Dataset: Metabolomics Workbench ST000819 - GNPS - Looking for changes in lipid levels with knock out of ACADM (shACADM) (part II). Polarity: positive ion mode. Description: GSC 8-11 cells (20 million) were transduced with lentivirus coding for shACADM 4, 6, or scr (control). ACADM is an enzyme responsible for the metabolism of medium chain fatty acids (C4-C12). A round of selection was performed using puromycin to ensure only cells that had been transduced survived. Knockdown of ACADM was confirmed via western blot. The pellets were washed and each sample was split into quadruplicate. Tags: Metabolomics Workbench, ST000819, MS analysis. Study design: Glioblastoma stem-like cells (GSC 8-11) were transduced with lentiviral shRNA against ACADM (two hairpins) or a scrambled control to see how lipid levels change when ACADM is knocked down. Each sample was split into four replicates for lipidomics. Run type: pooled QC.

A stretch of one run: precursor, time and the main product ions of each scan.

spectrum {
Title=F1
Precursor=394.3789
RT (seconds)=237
[59.0634, 85]
[149.0239, 4]
[150.0259, 6]
[151.0289, 9]
[195.1233, 8]
[377.3271, 7]
[394.3780, 100]
}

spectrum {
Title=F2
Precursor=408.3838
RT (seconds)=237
[149.0231, 100]
[167.0338, 15]
[261.1494, 4]
[279.1608, 11]
[391.2856, 69]
[391.3565, 7]
[408.3852, 9]
}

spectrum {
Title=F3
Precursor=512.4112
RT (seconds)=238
[89.0605, 2]
[133.0880, 6]
[211.0943, 2]
[265.1707, 1]
[291.1929, 3]
[295.1946, 2]
[305.2112, 3]
[319.2216, 2]
[327.2043, 20]
[337.2362, 2]
[343.2671, 2]
[351.2521, 2]
[361.2703, 3]
[365.2672, 3]
[379.2889, 4]
[399.3141, 3]
[417.3393, 15]
[435.3473, 23]
[452.3680, 8]
[495.3901, 7]
[495.4156, 1]
[512.4042, 100]
}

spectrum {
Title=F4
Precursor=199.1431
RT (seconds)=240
[57.9381, 7]
[74.0984, 7]
[97.9900, 6]
[98.0600, 6]
[98.9760, 74]
[113.9876, 6]
[114.0342, 4]
[115.0500, 8]
[116.9467, 14]
[138.9662, 5]
[139.0870, 4]
[140.0008, 18]
[157.0982, 22]
[157.9737, 75]
[158.0126, 42]
[171.1144, 5]
[180.9777, 21]
[181.0181, 5]
[181.0856, 9]
[181.1252, 5]
[182.0777, 6]
[199.1418, 100]
}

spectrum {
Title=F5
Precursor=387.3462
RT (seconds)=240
[59.0644, 12]
[85.0664, 28]
[88.1134, 7]
[131.0793, 6]
[173.1284, 18]
[215.1366, 6]
[267.2696, 8]
[283.2654, 5]
[285.2785, 5]
[313.2733, 11]
[326.9902, 4]
[327.0792, 26]
[328.1921, 5]
[339.3248, 9]
[369.3367, 79]
[370.1346, 4]
[370.1898, 7]
[370.2257, 8]
[370.2516, 4]
[370.2942, 4]
[370.3308, 6]
[387.3434, 100]
}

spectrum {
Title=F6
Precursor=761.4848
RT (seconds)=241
[179.1061, 5]
[219.1739, 85]
[688.3962, 4]
[744.4592, 12]
[761.4839, 100]
}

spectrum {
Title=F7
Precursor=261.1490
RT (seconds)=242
[59.0629, 8]
[88.1143, 19]
[98.9757, 100]
[99.9793, 37]
[124.1113, 12]
[138.9993, 8]
[140.0035, 32]
[141.0050, 37]
[148.1181, 9]
[151.1532, 9]
[158.9980, 47]
[159.0336, 76]
[159.9981, 49]
[160.0291, 9]
[160.0379, 48]
[201.0704, 23]
[203.0640, 10]
[220.0474, 20]
[220.0972, 8]
[226.1869, 11]
[243.1996, 8]
[244.1238, 28]
}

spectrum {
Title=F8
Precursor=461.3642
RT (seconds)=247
[59.0634, 18]
[102.1315, 8]
[119.0783, 11]
[119.0900, 23]
[120.0867, 13]
[135.0759, 8]
[137.0524, 5]
[173.0932, 18]
[193.0841, 10]
[270.3132, 23]
[277.2729, 8]
[383.3252, 13]
[383.3415, 11]
[401.3401, 100]
[415.2124, 5]
[416.2146, 37]
[443.3399, 14]
[443.3615, 14]
[444.3107, 10]
[444.3583, 10]
[444.3880, 19]
}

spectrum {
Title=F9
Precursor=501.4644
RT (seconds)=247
[88.0771, 7]
[88.1123, 100]
[111.0969, 5]
[441.2884, 12]
[483.3850, 5]
}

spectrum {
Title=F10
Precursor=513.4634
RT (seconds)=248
[59.0622, 9]
[88.1086, 9]
[89.0610, 3]
[100.1115, 53]
[123.0895, 5]
[133.0855, 17]
[134.0920, 6]
[327.2047, 14]
[327.2200, 6]
[328.2025, 33]
[352.2534, 6]
[412.2626, 6]
[496.3692, 7]
[496.3855, 5]
[496.4038, 7]
[513.4645, 100]
}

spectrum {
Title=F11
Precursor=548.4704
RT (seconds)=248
[88.1136, 38]
[119.0830, 13]
[397.2002, 8]
[401.2186, 4]
[453.2280, 3]
[461.2982, 3]
[488.3894, 10]
[489.2450, 7]
[513.3938, 3]
[531.2733, 68]
[531.3137, 4]
[548.4630, 100]
}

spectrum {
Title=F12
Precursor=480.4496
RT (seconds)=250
[59.0649, 8]
[88.1131, 28]
[89.1171, 11]
[403.3570, 5]
[417.3757, 8]
[422.3013, 5]
[422.3206, 9]
[427.3684, 4]
[445.3657, 27]
[445.3904, 5]
[463.3733, 100]
[480.4505, 44]
}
